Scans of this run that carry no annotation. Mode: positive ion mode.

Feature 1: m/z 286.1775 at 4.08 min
>40%: m/z 159.0673; 184.0754; 286.1806
10-40%: m/z 158.0585; 162.0552; 172.0755; 175.0629; 183.0679; 185.0803; 186.0635; 198.0920; 212.1100
<10%: m/z 91.0528; 116.0500; 120.0389; 133.0486; 144.0438; 145.0428; 146.0632; 155.0816; 160.0724; 168.0751; 176.0752; 188.0716; 198.1735; 199.0997; 200.0991; 202.0889; 213.1165; 226.1238; 240.1363; 241.1411; 244.1659; 268.1779; 270.1836; 284.2004

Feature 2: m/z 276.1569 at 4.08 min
>40%: m/z 159.0654; 175.0608; 274.1800
10-40%: m/z 146.0605; 160.0652; 162.0524; 176.0666; 178.0442; 186.0809; 188.0694; 189.0779; 273.2049
<10%: m/z 104.0455; 105.0361; 106.0576; 108.0294; 118.0637; 130.0621; 132.0465; 142.0708; 147.0598; 156.0754; 158.0565; 158.9794; 161.0805; 163.0558; 172.0800; 173.0874; 174.0608; 191.9302; 193.0002; 230.1188; 235.0816; 246.1448; 258.1482; 272.2012

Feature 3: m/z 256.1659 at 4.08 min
>40%: m/z 175.0592; 186.0532
10-40%: m/z 159.0669; 160.0701; 172.0810; 184.0735; 187.0552; 188.0705; 198.0896; 201.0883; 202.0906; 219.0815; 256.1682
<10%: m/z 96.0459; 130.0585; 134.0578; 146.0596; 147.0598; 158.0725; 169.0848; 170.1474; 174.0598; 176.0595; 180.9991; 182.0984; 183.0661; 185.0755; 199.0932; 200.0705; 214.0817; 216.1010; 245.0760; 253.0022

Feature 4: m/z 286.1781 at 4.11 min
>40%: m/z 159.0684; 184.0753; 198.0918; 286.1802
10-40%: m/z 147.0669; 158.0581; 162.0568; 172.0741; 175.0612; 176.0718; 183.0681; 185.0831; 186.0733; 188.0690; 212.1067; 240.1372; 284.2016
<10%: m/z 130.0698; 145.0495; 146.0598; 156.0747; 160.0717; 170.0562; 171.0658; 173.0827; 174.0579; 180.0715; 197.0853; 199.0961; 200.1068; 201.0799; 202.0819; 214.1175; 226.1227; 268.1678; 270.1825

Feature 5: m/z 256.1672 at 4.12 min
>40%: m/z 159.0671; 186.0544
10-40%: m/z 146.0582; 172.0767; 175.0614; 184.0778; 187.0607; 188.0703; 195.1227; 200.1103; 256.1638
<10%: m/z 120.0809; 147.0677; 158.0647; 160.0746; 167.0687; 168.0753; 170.0645; 173.0785; 174.0526; 185.0931; 201.0705; 237.8067

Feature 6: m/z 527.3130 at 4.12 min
>40%: m/z 270.1863
10-40%: m/z 258.1804; 271.1918; 272.1988; 381.2694; 433.8795
<10%: m/z 155.0843; 157.0007; 159.0118; 159.0680; 172.0773; 182.9944; 211.1265; 222.0733; 245.0364; 252.0808; 259.0301; 260.1577; 274.1612; 326.1825; 332.1149; 333.9994; 349.3984; 357.2484; 391.0826; 413.9717; 435.9931; 460.8812

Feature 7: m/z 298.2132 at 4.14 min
>40%: m/z 159.0670; 172.0761
10-40%: m/z 145.0494; 149.9417; 158.0566; 160.0825; 169.0849; 173.0799; 174.0498; 175.0547; 177.0591; 186.0887; 187.0955; 188.0995; 197.0834; 198.0898; 203.1002; 213.1080; 225.1520; 244.1889; 245.1062; 296.2021
<10%: m/z 96.0897; 167.9348; 176.0682

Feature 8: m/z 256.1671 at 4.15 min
>40%: m/z 175.0618; 184.0758; 185.0821; 256.1683
10-40%: m/z 146.0557; 147.0644; 159.0664; 160.0764; 173.0853; 186.0675
<10%: m/z 105.0427; 119.0633; 119.9622; 133.0555; 155.0738; 162.0564; 167.0566; 168.0778; 172.0736; 174.0778; 182.0935; 187.0955; 188.0705; 189.1237; 198.0869; 199.0869; 200.0719; 202.1656; 216.9266; 227.0785; 234.9450; 239.1453

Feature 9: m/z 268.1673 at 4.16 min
>40%: m/z 184.0759
10-40%: m/z 159.0672; 168.0802; 172.0764; 185.0823; 186.0892
<10%: m/z 158.0609; 173.0812; 198.0905

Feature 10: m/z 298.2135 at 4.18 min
>40%: m/z 159.0657; 172.0741
10-40%: m/z 130.0585; 160.0682; 173.0809; 174.0821; 194.9088; 197.0772; 210.0846; 296.2019
<10%: m/z 105.0295; 158.0645; 183.0688; 184.0792; 186.0941; 188.0819; 199.0957; 224.1009; 228.1411; 269.9554; 274.9847

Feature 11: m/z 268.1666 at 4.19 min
>40%: m/z 184.0751; 185.0831
10-40%: m/z 159.0669; 168.0826; 172.0742; 198.0889
<10%: m/z 160.0730; 173.0796; 186.0914

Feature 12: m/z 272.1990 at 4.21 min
>40%: m/z 270.1858; 272.2024
10-40%: m/z 159.0674; 172.0750; 184.0752
<10%: m/z 158.0602; 160.0710; 168.0801; 173.0803; 175.0609; 185.0816; 186.0885; 198.0912

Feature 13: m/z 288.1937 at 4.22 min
>40%: m/z 159.0668; 288.1967
10-40%: m/z 162.0543; 172.0755; 175.0645; 184.0743; 198.0916; 286.1808
<10%: m/z 130.0654; 144.0418; 146.0588; 147.0642; 158.0589; 160.0715; 163.0540; 173.0834; 174.0569; 176.0685; 183.0650; 185.0786; 186.0798; 188.0705; 189.0776; 199.0937; 200.1055; 202.0847; 212.1080; 226.1205; 240.1432; 242.1550; 268.1700; 270.1827

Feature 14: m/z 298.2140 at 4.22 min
>40%: m/z 159.0651; 172.0762; 298.2165
<10%: m/z 130.0731; 145.0493; 158.0601; 158.9714; 160.0769; 162.0563; 173.0872; 174.1197; 175.0630; 176.0680; 183.0761; 184.0739; 186.1028; 196.0853; 197.0773; 198.0890; 199.0958; 200.1134; 200.9709; 210.0903; 211.0985; 215.1557; 224.1391; 230.1141; 257.8821; 279.2397; 296.2081

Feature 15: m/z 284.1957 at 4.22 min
>40%: m/z 159.0677; 172.0730; 184.0750; 198.0902
10-40%: m/z 132.0446; 146.0593; 158.0612; 160.0701; 162.0555; 175.0586; 183.0674; 185.0792; 186.0587; 188.0630; 196.0744; 199.0962; 212.1062; 226.1256; 240.1450
<10%: m/z 103.0531; 154.9565; 156.0737; 163.0559; 168.0834; 170.0685; 171.0668; 173.0853; 174.0516; 197.0800; 201.0835; 202.0819; 210.0946; 214.0865; 224.1010; 241.1404; 268.1624

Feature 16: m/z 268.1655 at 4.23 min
>40%: m/z 184.0748; 185.0825
10-40%: m/z 159.0669; 168.0792; 172.0758; 198.0918
<10%: m/z 186.0896

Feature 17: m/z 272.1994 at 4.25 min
>40%: m/z 272.2023
10-40%: m/z 159.0676; 172.0749; 184.0753; 270.1865
<10%: m/z 158.0587; 160.0726; 168.0812; 173.0794; 175.0623; 185.0818; 186.0885; 198.0881

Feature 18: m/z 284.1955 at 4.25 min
>40%: m/z 158.0590; 159.0658; 172.0723; 184.0759; 198.0907
10-40%: m/z 130.0658; 155.0737; 156.0835; 160.0722; 162.0507; 175.0661; 183.0669; 185.0794; 186.0629; 188.0689; 199.0892; 202.0873; 212.1072; 226.1178; 240.1321; 268.1693
<10%: m/z 92.0469; 103.0467; 141.0546; 143.0831; 146.0572; 147.0599; 173.0826; 174.0574; 176.0668; 187.0605; 189.0710; 196.0801; 200.0809; 210.0879; 221.9212

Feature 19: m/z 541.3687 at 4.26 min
>40%: m/z 270.1842; 272.2014
10-40%: m/z 271.1858; 273.2050
<10%: m/z 184.8441; 185.0782; 229.9208; 268.8778; 269.1706; 286.1764; 288.1937; 391.1704; 437.1780; 451.5006

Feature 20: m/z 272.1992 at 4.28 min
>40%: m/z 159.0675; 272.2025
10-40%: m/z 172.0746; 184.0748; 185.0815; 270.1858
<10%: m/z 158.0598; 160.0704; 168.0791; 173.0793; 186.0886; 198.0905

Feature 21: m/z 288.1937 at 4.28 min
>40%: m/z 159.0665; 288.1972
10-40%: m/z 158.0589; 162.0539; 172.0739; 175.0613; 184.0746; 186.0868; 198.0904; 286.1800
<10%: m/z 130.0636; 144.0414; 146.0571; 160.0694; 163.0596; 173.0818; 174.0573; 176.0667; 183.0672; 185.0813; 187.0910; 188.0704; 196.0777; 199.0921; 200.1039; 212.1044; 226.1365; 268.1724; 270.1866

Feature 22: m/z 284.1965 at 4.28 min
>40%: m/z 159.0668; 172.0736; 175.0612; 184.0742; 198.0890
10-40%: m/z 130.0648; 146.0617; 154.0595; 156.0747; 158.0591; 160.0712; 162.0564; 174.0533; 176.0680; 183.0662; 185.0802; 186.0657; 188.0660; 196.0788; 197.0793; 202.0871; 212.1062; 240.1380; 268.1674
<10%: m/z 105.0296; 116.0502; 132.0445; 144.0687; 147.0677; 171.0692; 199.1022; 200.1033; 201.0782; 210.0898; 226.1225; 269.1708

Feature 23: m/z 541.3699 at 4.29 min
>40%: m/z 270.1861; 272.2018
10-40%: m/z 271.1881
<10%: m/z 159.0680; 185.0851; 268.1678; 273.2059; 286.1818; 368.9667; 380.1181

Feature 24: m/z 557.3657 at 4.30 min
>40%: m/z 270.1858; 272.1982; 286.1787; 288.1927
10-40%: m/z 185.0783; 271.1877; 273.2040; 284.1929; 287.1783
<10%: m/z 146.0568; 159.0600; 162.0564; 178.8022; 184.0737; 186.0856; 196.8985; 217.0956; 226.1191; 245.1162; 258.1383; 268.1887; 269.1603; 273.0225; 274.1928; 289.2028; 297.1684; 300.9824; 325.9062; 390.3769; 428.8619; 479.1908

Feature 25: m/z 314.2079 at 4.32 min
>40%: m/z 146.0597; 159.0648; 160.0723; 172.0767; 174.0525; 184.0793; 298.2132
10-40%: m/z 95.0802; 145.0494; 147.0677; 158.0586; 162.0571; 173.0784; 175.0610; 183.0823; 185.0869; 186.0882; 188.0639; 198.0930; 199.0959; 200.1064; 202.0873; 203.0568; 212.1093; 216.1012; 217.0753; 227.0881; 229.9693; 230.1197; 245.1061; 250.9485; 254.1698; 260.0569; 268.1782; 273.2331; 296.1994

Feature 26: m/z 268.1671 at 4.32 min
>40%: m/z 184.0750
10-40%: m/z 159.0655; 172.0762; 185.0826; 198.0916
<10%: m/z 160.0727; 168.0802; 186.0888

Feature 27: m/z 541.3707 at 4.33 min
>40%: m/z 270.1857; 272.2018
10-40%: m/z 271.1866; 273.2070
<10%: m/z 128.9850; 159.0519; 172.0736; 187.1304; 215.9887; 272.0043; 280.8292; 293.0620; 306.3807; 309.8604; 352.1440; 488.0356

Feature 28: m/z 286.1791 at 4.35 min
>40%: m/z 159.0672; 184.0749; 198.0905; 286.1813
10-40%: m/z 158.0590; 162.0545; 172.0743; 183.0674; 185.0820; 199.0948
<10%: m/z 130.0633; 132.0476; 145.0501; 146.0591; 156.0794; 160.0722; 171.0659; 173.0820; 174.0553; 175.0623; 176.0701; 186.0776; 188.0686; 200.0978; 202.0862; 212.1054; 226.1218; 240.1376; 268.1707; 284.2016

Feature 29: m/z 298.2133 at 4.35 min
>40%: m/z 298.2166
10-40%: m/z 159.0654; 160.0758; 172.0731; 173.0791
<10%: m/z 98.9726; 127.0018; 130.0603; 144.0760; 145.0493; 146.0688; 158.0562; 161.0796; 162.0529; 167.0602; 174.0944; 183.0666; 184.0739; 185.0822; 186.0911; 187.0954; 188.0731; 196.0720; 198.0905; 200.1043; 203.0182; 210.0896; 212.1091; 214.1191; 225.1135; 226.1255; 228.1359; 230.1334; 238.1210; 257.2069; 296.2036

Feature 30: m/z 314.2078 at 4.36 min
>40%: m/z 184.0736; 314.2111
10-40%: m/z 146.0567; 147.0675; 154.0593; 156.0834; 158.0601; 159.0638; 160.0662; 162.0546; 163.0639; 167.0355; 172.0750; 174.0507; 175.0642; 183.0717; 185.0755; 197.0772; 198.0910; 212.1082; 230.1172; 232.0423; 244.1289; 296.1974
<10%: m/z 176.0257; 186.0900; 191.7890; 196.0763; 200.0683; 211.0988; 215.1369; 217.0954; 227.0783; 245.1059; 256.1346; 312.2274

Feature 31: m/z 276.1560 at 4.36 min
>40%: m/z 175.0601; 274.1836
10-40%: m/z 147.0684; 188.0702; 189.0694; 273.2046
<10%: m/z 146.0608; 159.0689; 160.0693; 161.0750; 173.0771; 176.0697; 202.0834

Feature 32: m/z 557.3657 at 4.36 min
>40%: m/z 270.1841; 272.1992; 286.1796
10-40%: m/z 271.1852; 287.1815; 288.1940
<10%: m/z 126.9803; 159.0678; 172.0818; 176.0680; 184.0692; 198.0897; 211.1170; 216.1291; 270.7100; 273.2010; 289.2043; 294.0338; 351.8806; 399.4331; 406.8304

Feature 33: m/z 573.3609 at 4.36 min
>40%: m/z 286.1787
10-40%: m/z 287.1816; 288.1913
<10%: m/z 162.0643; 198.0897; 263.0358; 272.0646; 273.2012; 289.2003; 369.2235; 527.0442

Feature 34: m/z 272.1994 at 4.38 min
>40%: m/z 272.2020
10-40%: m/z 159.0677; 172.0754; 184.0752; 185.0815; 270.1857
<10%: m/z 130.0647; 158.0587; 160.0720; 168.0796; 173.0806; 175.0616; 186.0879; 198.0911; 199.0948

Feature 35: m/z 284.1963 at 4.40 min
>40%: m/z 159.0643; 172.0756; 175.0642; 184.0755; 186.0564; 188.0668; 198.0907; 284.2002
10-40%: m/z 130.0658; 144.0453; 146.0580; 158.0567; 160.0721; 162.0561; 174.0577; 183.0718; 185.0836; 199.0938; 200.0664; 201.0717; 202.0899; 212.1082
<10%: m/z 145.0569; 147.0643; 156.0753; 168.0857; 170.1014; 177.0401; 189.8957; 196.0872; 203.1090; 209.1028; 216.0977; 240.1416; 257.1762; 268.1630

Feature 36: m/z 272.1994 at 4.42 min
>40%: m/z 270.1866; 272.2021
10-40%: m/z 159.0676; 172.0758; 184.0758; 185.0830
<10%: m/z 160.0717; 168.0805; 173.0804; 175.0616; 186.0888; 198.0911

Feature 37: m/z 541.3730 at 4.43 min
>40%: m/z 270.1840; 272.2002
10-40%: m/z 271.1898; 273.2037
<10%: m/z 185.0820

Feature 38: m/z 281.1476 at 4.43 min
>40%: m/z 159.0661; 172.0771
10-40%: m/z 158.0616; 183.0677; 185.0826; 186.0855; 198.0971; 199.0902; 200.1006; 210.0811; 212.1131; 226.1190; 227.9919

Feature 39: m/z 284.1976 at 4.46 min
>40%: m/z 159.0662; 172.0755; 284.1994
10-40%: m/z 146.0561; 158.0584; 175.0610; 184.0725; 186.0605; 188.0678; 198.0926; 199.0893
<10%: m/z 83.0736; 104.0521; 116.0502; 128.0529; 147.0600; 160.0728; 161.0789; 162.0483; 163.0560; 168.0706; 173.0831; 174.0560; 176.0597; 183.0669; 185.0811; 200.0799; 202.0860; 210.0938; 211.0894; 212.1293; 215.1091; 216.1055; 226.1190; 228.1619; 231.8775

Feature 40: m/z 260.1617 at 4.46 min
>40%: m/z 175.0624
10-40%: m/z 146.0593; 147.0674; 186.0551; 188.0724; 258.1518
<10%: m/z 160.0745; 161.0518; 172.0736; 174.0526; 177.0761; 189.0772; 190.0804; 200.0639; 201.1428; 203.0911; 204.0916; 252.2326

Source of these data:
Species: Pseudomonas aeruginosa
Instrument: microTOF LC
Preparation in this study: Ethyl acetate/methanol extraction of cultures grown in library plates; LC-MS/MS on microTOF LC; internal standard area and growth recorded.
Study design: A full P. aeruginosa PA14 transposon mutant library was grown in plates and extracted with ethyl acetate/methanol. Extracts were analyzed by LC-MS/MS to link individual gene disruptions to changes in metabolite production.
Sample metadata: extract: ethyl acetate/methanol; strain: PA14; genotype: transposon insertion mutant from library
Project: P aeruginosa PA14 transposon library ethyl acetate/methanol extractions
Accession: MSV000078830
